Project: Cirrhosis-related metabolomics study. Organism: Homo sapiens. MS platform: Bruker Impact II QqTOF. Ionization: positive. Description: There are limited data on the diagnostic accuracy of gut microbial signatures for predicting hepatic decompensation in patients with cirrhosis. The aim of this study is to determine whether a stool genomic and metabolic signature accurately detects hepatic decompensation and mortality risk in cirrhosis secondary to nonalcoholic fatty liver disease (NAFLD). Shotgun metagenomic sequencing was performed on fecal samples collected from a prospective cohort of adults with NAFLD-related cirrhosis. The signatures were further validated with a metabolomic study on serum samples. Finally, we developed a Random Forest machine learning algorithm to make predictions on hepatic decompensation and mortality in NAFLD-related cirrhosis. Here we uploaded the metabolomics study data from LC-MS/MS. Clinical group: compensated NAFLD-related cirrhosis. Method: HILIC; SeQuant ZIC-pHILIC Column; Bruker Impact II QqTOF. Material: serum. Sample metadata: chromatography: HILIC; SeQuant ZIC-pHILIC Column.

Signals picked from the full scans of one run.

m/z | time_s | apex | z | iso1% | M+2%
303.225 | 129 | 9.1e3 | - | - | -
590.419 | 129 | 8.3e3 | 1 | 37 | -
634.446 | 129 | 7.4e3 | - | - | -
309.234 | 129 | 6.8e3 | - | - | -
678.471 | 129 | 5.8e3 | 1 | 53 | -
620.430 | 129 | 5.5e3 | - | - | -
722.504 | 129 | 5.3e3 | 1 | 54 | 76
547.358 | 129 | 4.1e3 | - | - | -
766.534 | 129 | 3.8e3 | - | - | -
824.578 | 129 | 3.7e3 | - | - | -
809.573 | 129 | 3.6e3 | 1 | 74 | 68
868.607 | 129 | 3.0e3 | - | - | -
777.879 | 129 | 2.9e3 | 3 | 83 | -
797.225 | 129 | 2.8e3 | 3 | 111 | -
807.232 | 129 | 2.7e3 | - | - | -
251.192 | 132 | 1.5e4 | - | - | -
444.324 | 132 | 1.4e4 | 1 | 27 | -
400.298 | 132 | 1.3e4 | - | - | -
585.278 | 132 | 1.3e4 | 1 | 40 | -
488.350 | 132 | 1.2e4 | 1 | 24 | -
532.377 | 132 | 9.7e3 | - | - | -
356.272 | 132 | 9.7e3 | - | - | -
576.404 | 132 | 7.6e3 | - | - | -
285.214 | 132 | 5.1e3 | - | - | -
664.459 | 132 | 5.0e3 | - | - | -
339.246 | 132 | 5.0e3 | - | - | -
802.566 | 132 | 3.9e3 | - | - | -
788.556 | 132 | 3.8e3 | - | - | -
564.389 | 132 | 3.5e3 | - | - | -
795.562 | 132 | 3.5e3 | - | - | -
500.356 | 132 | 2.9e3 | - | - | -
774.549 | 132 | 2.8e3 | - | - | -
783.550 | 132 | 2.8e3 | - | - | -
445.288 | 132 | 2.7e3 | - | - | -
292.219 | 135 | 2.5e4 | 1 | 18 | -
430.308 | 135 | 1.4e4 | 1 | 24 | -
289.208 | 135 | 9.9e3 | - | - | -
474.335 | 135 | 9.7e3 | 1 | 27 | -
518.361 | 135 | 6.2e3 | - | - | -
295.219 | 135 | 6.1e3 | - | - | -
271.197 | 135 | 5.5e3 | - | - | -
562.387 | 135 | 4.8e3 | - | - | -
606.417 | 135 | 3.6e3 | - | - | -
228.202 | 135 | 3.3e3 | - | - | -
812.570 | 135 | 3.2e3 | - | - | -
754.532 | 135 | 2.7e3 | - | - | -
275.192 | 138 | 4.2e5 | 1 | 15 | 2
257.181 | 138 | 1.7e5 | 1 | 16 | 2
386.282 | 138 | 1.6e4 | 1 | 20 | -
342.256 | 138 | 1.3e4 | - | - | -
281.203 | 138 | 1.2e4 | - | - | -
237.176 | 138 | 1.1e4 | - | - | -
325.230 | 138 | 8.1e3 | - | - | -
434.283 | 138 | 4.0e3 | - | - | -
239.170 | 138 | 3.9e3 | - | - | -
730.518 | 138 | 3.8e3 | - | - | -
221.159 | 138 | 3.3e3 | - | - | -
261.176 | 141 | 3.9e4 | 1 | 15 | -
171.107 | 141 | 1.8e4 | - | - | -
243.165 | 141 | 1.5e4 | - | - | -
189.118 | 141 | 1.2e4 | - | - | -
125.101 | 141 | 1.0e4 | - | - | -
416.293 | 141 | 8.3e3 | - | - | -
547.226 | 141 | 6.4e3 | 1 | 37 | -
460.318 | 141 | 5.7e3 | - | - | -
273.176 | 141 | 4.8e3 | - | - | -
278.203 | 141 | 4.6e3 | - | - | -
530.363 | 141 | 4.1e3 | - | - | -
504.344 | 141 | 3.8e3 | - | - | -
759.538 | 141 | 3.7e3 | - | - | -
389.225 | 141 | 3.3e3 | - | - | -
662.448 | 141 | 3.3e3 | - | - | -
442.309 | 141 | 3.1e3 | - | - | -
406.252 | 141 | 3.0e3 | - | - | -
247.160 | 145 | 2.5e5 | 1 | 13 | 2
229.149 | 145 | 2.2e5 | 1 | 14 | -
264.187 | 145 | 2.0e4 | 1 | 17 | -
328.241 | 145 | 1.4e4 | 1 | 29 | -
372.267 | 145 | 1.2e4 | 1 | 24 | -
311.214 | 145 | 8.0e3 | - | - | -
211.139 | 145 | 2.8e3 | - | - | -
117.095 | 145 | 2.7e3 | - | - | -
267.187 | 148 | 1.9e4 | 1 | 17 | -
223.160 | 148 | 1.8e4 | - | - | -
193.149 | 148 | 8.7e3 | - | - | -
593.341 | 148 | 8.5e3 | 1 | 42 | -
284.214 | 148 | 5.4e3 | - | - | -
516.346 | 148 | 5.1e3 | - | - | -
560.373 | 148 | 4.6e3 | - | - | -
472.319 | 148 | 4.5e3 | - | - | -
197.123 | 148 | 4.3e3 | - | - | -
428.294 | 148 | 4.0e3 | - | - | -
604.400 | 148 | 3.9e3 | - | - | -
648.429 | 148 | 3.2e3 | - | - | -
392.235 | 148 | 3.1e3 | - | - | -
155.112 | 148 | 2.7e3 | - | - | -
595.357 | 150 | 1.7e4 | 1 | 40 | 26
358.250 | 150 | 5.9e3 | - | - | -
517.340 | 150 | 4.8e3 | - | - | -
502.329 | 150 | 4.8e3 | - | - | -
